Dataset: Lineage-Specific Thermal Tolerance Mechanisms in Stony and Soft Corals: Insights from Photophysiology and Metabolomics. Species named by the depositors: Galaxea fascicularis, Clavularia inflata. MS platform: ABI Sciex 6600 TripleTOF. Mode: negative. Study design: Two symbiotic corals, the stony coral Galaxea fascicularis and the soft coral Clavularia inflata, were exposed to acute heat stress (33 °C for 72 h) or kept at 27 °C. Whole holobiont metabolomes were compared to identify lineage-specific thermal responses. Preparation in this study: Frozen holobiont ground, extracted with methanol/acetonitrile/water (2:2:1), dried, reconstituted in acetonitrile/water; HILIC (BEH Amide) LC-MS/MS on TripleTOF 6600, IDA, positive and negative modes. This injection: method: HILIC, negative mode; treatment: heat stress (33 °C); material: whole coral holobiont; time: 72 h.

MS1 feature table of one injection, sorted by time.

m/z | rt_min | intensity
113.024 | 1.38 | 2.4e4
797.556 | 1.38 | 1.8e4
863.480 | 1.38 | 1.7e4
309.204 | 1.38 | 1.7e4
331.190 | 1.38 | 1.6e4
790.542 | 1.38 | 1.2e4
266.150 | 1.38 | 1.1e4
903.547 | 1.38 | 9.8e3
393.217 | 1.38 | 7.9e3
324.067 | 1.38 | 6.7e3
281.060 | 1.38 | 5.7e3
868.485 | 1.38 | 5.3e3
939.564 | 1.38 | 4.9e3
661.335 | 1.38 | 4.7e3
131.034 | 1.38 | 3.7e3
769.505 | 1.38 | 3.4e3
792.547 | 1.38 | 3.2e3
840.575 | 1.38 | 3.0e3
397.183 | 1.38 | 3.0e3
385.124 | 1.38 | 3.0e3
839.565 | 1.38 | 2.8e3
1058.747 | 1.38 | 2.7e3
832.476 | 1.38 | 2.6e3
306.178 | 1.38 | 2.6e3
323.072 | 1.38 | 2.4e3
357.201 | 1.38 | 2.0e3
171.065 | 1.38 | 1.9e3
392.209 | 1.39 | 2.2e4
99.009 | 1.39 | 1.0e4
383.206 | 1.39 | 7.4e3
670.182 | 1.39 | 4.4e3
261.185 | 1.39 | 3.2e3
265.109 | 1.39 | 2.8e3
908.541 | 1.39 | 2.7e3
290.182 | 1.39 | 2.6e3
874.531 | 1.39 | 2.5e3
658.246 | 1.39 | 2.3e3
748.156 | 1.39 | 2.0e3
268.082 | 1.40 | 1.3e4
114.936 | 1.40 | 1.1e4
217.030 | 1.40 | 5.0e3
161.096 | 1.40 | 3.4e3
796.553 | 1.41 | 2.9e4
862.575 | 1.41 | 2.6e4
808.554 | 1.41 | 1.0e4
223.097 | 1.41 | 8.2e3
860.571 | 1.41 | 7.7e3
286.092 | 1.41 | 3.4e3
577.247 | 1.41 | 3.4e3
422.255 | 1.41 | 3.1e3
205.087 | 1.41 | 2.6e3
783.539 | 1.41 | 2.4e3
309.133 | 1.41 | 2.1e3
784.510 | 1.43 | 2.2e4
349.088 | 1.43 | 1.9e4
375.216 | 1.43 | 1.7e4
283.154 | 1.43 | 1.5e4
237.112 | 1.43 | 6.6e3
776.530 | 1.43 | 6.3e3
112.040 | 1.43 | 5.2e3
563.319 | 1.44 | 2.5e4
848.560 | 1.44 | 2.1e4
322.068 | 1.44 | 1.7e4
1069.580 | 1.44 | 1.5e4
675.348 | 1.44 | 8.2e3
166.050 | 1.44 | 7.9e3
245.029 | 1.44 | 6.9e3
878.599 | 1.44 | 6.0e3
861.564 | 1.44 | 5.8e3
854.565 | 1.44 | 5.3e3
329.175 | 1.44 | 4.7e3
395.169 | 1.44 | 3.9e3
905.537 | 1.44 | 3.8e3
720.212 | 1.44 | 3.7e3
244.028 | 1.44 | 3.4e3
782.537 | 1.44 | 3.0e3
599.299 | 1.46 | 2.1e4
601.303 | 1.46 | 1.7e4
395.238 | 1.46 | 1.0e4
719.207 | 1.46 | 4.9e3
1071.585 | 1.46 | 4.4e3
841.543 | 1.46 | 4.1e3
626.317 | 1.47 | 1.9e4
708.502 | 1.47 | 1.1e4
744.479 | 1.47 | 5.2e3
609.317 | 1.47 | 3.6e3
804.543 | 1.47 | 3.5e3
550.323 | 1.47 | 3.3e3
187.024 | 1.48 | 1.9e4
1043.568 | 1.48 | 1.3e4
819.487 | 1.48 | 1.3e4
649.330 | 1.48 | 8.3e3
676.350 | 1.48 | 3.5e3
257.075 | 1.48 | 2.9e3
667.330 | 1.48 | 2.7e3
603.345 | 1.49 | 7.0e3
629.314 | 1.49 | 5.7e3
768.527 | 1.49 | 3.5e3
659.243 | 1.49 | 3.1e3
628.293 | 1.49 | 2.8e3
174.043 | 1.49 | 2.2e3
122.975 | 1.50 | 9.9e3
1070.582 | 1.50 | 8.6e3
553.293 | 1.50 | 8.5e3
817.471 | 1.50 | 7.4e3
253.029 | 1.50 | 6.4e3
856.617 | 1.50 | 4.9e3
390.102 | 1.50 | 4.6e3
602.312 | 1.50 | 4.3e3
270.976 | 1.50 | 3.9e3
1067.566 | 1.50 | 3.4e3
522.262 | 1.50 | 2.8e3
645.296 | 1.50 | 2.8e3
921.560 | 1.50 | 2.4e3
578.311 | 1.51 | 6.4e3
213.007 | 1.51 | 4.7e3
387.094 | 1.51 | 3.8e3
794.557 | 1.51 | 2.9e3
593.215 | 1.51 | 2.8e3
1049.593 | 1.51 | 2.5e3
493.325 | 1.51 | 2.4e3
149.986 | 1.51 | 2.3e3
551.282 | 1.52 | 2.1e4
515.315 | 1.52 | 1.5e4
292.067 | 1.52 | 3.2e3
527.291 | 1.53 | 2.6e4
559.298 | 1.53 | 1.5e4
627.288 | 1.53 | 1.2e4
1003.609 | 1.53 | 4.8e3
818.473 | 1.53 | 3.3e3
1033.543 | 1.53 | 2.7e3
629.220 | 1.53 | 2.3e3
898.605 | 1.53 | 2.3e3
595.328 | 1.54 | 1.2e4
277.215 | 1.54 | 9.1e3
587.301 | 1.54 | 6.5e3
1001.598 | 1.54 | 4.7e3
653.312 | 1.54 | 4.1e3
591.209 | 1.54 | 4.1e3
609.309 | 1.54 | 3.9e3
533.271 | 1.54 | 3.5e3
75.009 | 1.54 | 3.3e3
596.264 | 1.54 | 2.7e3
635.268 | 1.54 | 2.0e3
554.306 | 1.55 | 2.7e4
552.294 | 1.55 | 2.2e4
535.302 | 1.55 | 1.4e4
103.003 | 1.55 | 1.3e4
583.308 | 1.55 | 6.9e3
660.302 | 1.55 | 3.7e3
389.193 | 1.55 | 2.1e3
273.185 | 1.56 | 2.8e4
481.254 | 1.56 | 2.4e4
610.320 | 1.56 | 1.9e4
593.305 | 1.56 | 1.2e4
655.330 | 1.56 | 1.2e4
346.078 | 1.56 | 1.0e4
550.324 | 1.56 | 8.8e3
923.537 | 1.56 | 5.8e3
871.609 | 1.56 | 5.3e3
999.571 | 1.56 | 4.5e3
767.523 | 1.56 | 3.8e3
795.559 | 1.56 | 3.2e3
897.583 | 1.56 | 2.7e3
507.655 | 1.56 | 2.4e3
523.254 | 1.58 | 3.4e4
525.274 | 1.58 | 2.8e4
347.258 | 1.58 | 2.4e4
895.575 | 1.58 | 9.5e3
608.303 | 1.58 | 9.2e3
591.288 | 1.58 | 5.4e3
584.307 | 1.58 | 4.3e3
509.664 | 1.58 | 3.5e3
671.326 | 1.58 | 3.0e3
544.283 | 1.58 | 2.8e3
531.275 | 1.58 | 2.8e3
419.254 | 1.58 | 2.8e3
235.082 | 1.58 | 2.8e3
387.250 | 1.58 | 2.2e3
847.517 | 1.59 | 1.9e4
685.303 | 1.59 | 1.6e4
845.501 | 1.59 | 1.4e4
171.102 | 1.59 | 5.9e3
893.559 | 1.59 | 5.5e3
585.300 | 1.59 | 5.1e3
976.598 | 1.59 | 3.3e3
1060.552 | 1.59 | 2.4e3
336.225 | 1.60 | 3.2e4
487.288 | 1.60 | 1.6e4
737.412 | 1.60 | 1.0e4
317.211 | 1.60 | 9.6e3
598.279 | 1.60 | 6.6e3
219.050 | 1.60 | 5.9e3
637.281 | 1.60 | 4.6e3
713.444 | 1.60 | 4.1e3
975.578 | 1.60 | 3.9e3
936.576 | 1.61 | 3.0e4
967.515 | 1.61 | 2.6e4
965.506 | 1.61 | 4.3e3
536.302 | 1.61 | 4.2e3
